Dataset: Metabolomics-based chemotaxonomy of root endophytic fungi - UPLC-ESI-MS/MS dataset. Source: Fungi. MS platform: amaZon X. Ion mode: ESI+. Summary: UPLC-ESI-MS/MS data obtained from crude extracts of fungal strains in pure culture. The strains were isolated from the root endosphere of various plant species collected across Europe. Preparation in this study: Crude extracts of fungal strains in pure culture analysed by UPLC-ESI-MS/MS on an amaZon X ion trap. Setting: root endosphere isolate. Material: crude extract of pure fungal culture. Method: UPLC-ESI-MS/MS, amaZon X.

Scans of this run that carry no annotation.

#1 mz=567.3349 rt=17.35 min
mz,intensity
296.221,309
311.268,315
312.184,402
343.210,352
367.264,464
508.321,335
515.269,428
548.354,999
549.377,593
550.477,406

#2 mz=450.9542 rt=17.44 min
mz,intensity
134.103,516
190.117,665
239.056,240
312.377,999
322.228,739
323.110,236
350.330,372
379.254,234
432.384,609
433.438,400

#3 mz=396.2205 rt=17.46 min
mz,intensity
130.156,778
131.147,67
134.068,153
284.228,134
323.200,80
340.321,999
341.365,270
348.189,66
349.149,71
377.268,107

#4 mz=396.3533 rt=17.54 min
mz,intensity
130.136,451
134.029,360
269.128,209
311.097,138
323.212,233
340.387,999
341.259,178
349.191,133
377.256,283
394.299,140

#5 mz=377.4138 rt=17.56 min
mz,intensity
183.127,107
227.171,116
251.162,443
252.138,101
253.161,298
283.235,228
293.166,999
294.165,213
297.215,115
307.179,213

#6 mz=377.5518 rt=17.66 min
mz,intensity
183.086,196
211.152,94
223.049,92
227.146,114
251.077,494
253.138,306
283.218,206
293.154,999
294.195,170
307.171,192

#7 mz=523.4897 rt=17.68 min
mz,intensity
283.175,272
330.724,999
337.042,170
339.055,143
340.103,160
471.179,148
490.446,151
504.427,167
505.229,189
506.524,416

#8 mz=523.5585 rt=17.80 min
mz,intensity
330.724,942
337.135,963
339.077,722
393.190,971
393.682,581
394.184,999
471.179,921
503.373,562
505.276,781
506.507,900

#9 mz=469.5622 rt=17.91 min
mz,intensity
327.139,291
328.197,380
329.137,257
337.089,400
338.140,274
339.176,999
341.118,346
386.220,255
406.200,361
433.746,394

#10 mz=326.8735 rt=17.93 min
mz,intensity
186.220,999
187.139,75
232.942,106
239.041,75
251.046,70
301.684,82
303.225,88
303.733,83
304.227,80
307.262,74

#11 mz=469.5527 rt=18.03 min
mz,intensity
300.242,380
328.219,352
328.671,321
337.107,509
339.138,999
385.203,446
392.218,383
419.261,451
420.272,402
434.293,457

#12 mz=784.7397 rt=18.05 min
mz,intensity
502.413,577
599.505,768
601.468,595
682.809,793
737.402,638
740.991,573
760.026,961
761.447,612
767.413,999
772.212,680

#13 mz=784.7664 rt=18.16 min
mz,intensity
502.347,548
599.361,378
722.308,588
737.575,600
748.242,480
751.242,521
764.503,894
765.232,987
765.580,999
770.992,391

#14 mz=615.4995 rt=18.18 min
mz,intensity
317.198,110
335.139,103
505.361,217
523.466,285
541.411,123
595.349,120
596.699,111
597.475,999
598.447,583
613.318,143

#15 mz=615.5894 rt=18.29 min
mz,intensity
393.297,123
505.402,153
517.423,132
523.394,384
545.500,125
594.124,121
596.342,189
597.486,999
598.447,689
605.600,158

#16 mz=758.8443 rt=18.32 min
mz,intensity
429.070,285
658.389,381
664.346,999
665.390,696
710.259,840
710.924,320
711.386,480
739.210,271
740.776,279
741.699,354

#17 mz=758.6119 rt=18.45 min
mz,intensity
503.147,585
664.380,505
665.397,581
710.718,578
711.851,585
738.616,999
739.135,705
739.615,723
740.375,573
742.008,525

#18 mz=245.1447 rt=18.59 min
mz,intensity
120.065,230
170.975,70
172.946,999
183.913,64
201.947,77
202.960,68
217.067,133
225.965,86
227.019,142
237.848,58

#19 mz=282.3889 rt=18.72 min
mz,intensity
100.051,180
121.160,168
163.115,228
184.141,221
219.973,190
247.167,999
259.833,196
263.169,177
265.182,789
280.861,263

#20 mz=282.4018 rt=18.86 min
mz,intensity
135.079,324
149.081,162
177.084,304
191.128,160
221.925,239
247.220,970
262.815,185
263.149,270
265.209,999
266.190,299

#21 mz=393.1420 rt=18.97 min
mz,intensity
149.012,368
199.136,93
267.084,250
268.145,999
269.167,414
278.748,108
279.024,95
333.112,132
349.922,154
375.254,189

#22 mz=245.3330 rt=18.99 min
mz,intensity
120.053,220
172.949,999
201.877,72
203.836,80
215.052,125
216.993,124
225.817,79
228.087,82
228.963,197
236.034,78

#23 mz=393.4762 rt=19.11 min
mz,intensity
173.081,67
199.074,82
211.123,89
249.032,70
251.123,73
267.137,228
268.113,999
269.116,316
309.222,62
335.217,131

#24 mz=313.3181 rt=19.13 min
mz,intensity
103.040,308
123.035,700
151.141,410
177.074,298
219.097,321
238.897,351
239.206,440
257.173,999
293.139,311
296.236,393

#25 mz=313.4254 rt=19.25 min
mz,intensity
109.119,999
123.078,460
137.018,262
221.116,158
235.178,190
239.128,317
248.934,190
252.838,251
257.272,231
285.268,191

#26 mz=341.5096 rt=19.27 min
mz,intensity
102.993,414
109.104,549
122.886,370
138.873,357
215.223,513
285.223,999
300.710,330
306.021,357
320.800,495
323.346,319

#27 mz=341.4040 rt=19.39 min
mz,intensity
163.196,479
165.147,498
224.191,573
286.244,565
294.744,999
297.997,461
317.888,556
318.336,514
322.699,575
339.400,482
